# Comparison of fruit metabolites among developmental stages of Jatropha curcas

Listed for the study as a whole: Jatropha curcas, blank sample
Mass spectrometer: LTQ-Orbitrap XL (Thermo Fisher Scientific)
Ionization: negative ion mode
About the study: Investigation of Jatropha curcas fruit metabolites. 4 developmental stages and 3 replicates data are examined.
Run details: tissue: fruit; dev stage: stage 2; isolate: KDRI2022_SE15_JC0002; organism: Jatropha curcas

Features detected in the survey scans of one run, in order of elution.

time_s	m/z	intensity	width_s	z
510	1179.430	2.1e5	56	-
517	1178.427	3.8e5	90	-
517	482.159	2.4e5	16	1
517	876.327	2.4e5	51	1
517	313.113	2.3e5	18	-
517	1449.790	1.3e5	44	-
517	1319.647	1.2e5	41	-
517	353.019	1.1e5	12	-
524	274.980	1.0e5	12	-
528	191.024	2.3e5	30	-
528	395.046	1.6e5	19	-
531	533.134	1.2e5	37	-
533	997.440	1.3e5	27	-
534	405.028	6.2e5	32	1
534	407.004	3.4e5	32	1
534	435.957	2.6e5	30	-
534	191.010	1.8e5	10	-
534	806.417	1.8e5	37	-
534	191.027	1.4e5	30	-
534	191.008	1.2e5	20	-
534	597.043	1.1e5	15	-
534	191.037	9.6e4	19	-
536	191.015	3.2e5	19	-
536	599.030	2.7e5	22	1
536	628.991	2.5e5	24	1
536	191.026	2.5e5	19	-
536	191.028	1.8e5	13	-
536	191.012	1.6e5	20	-
536	614.031	1.5e5	24	-
538	627.983	3.2e5	20	-
538	191.013	1.9e5	27	-
538	191.010	1.2e5	19	-
538	288.996	1.1e5	27	-
538	154.998	9.8e4	29	-
539	597.054	2.9e5	24	1
539	423.000	1.1e5	30	-
541	173.009	4.4e5	25	1
541	288.986	4.3e5	30	1
541	191.056	3.8e5	12	-
541	523.092	2.7e5	34	-
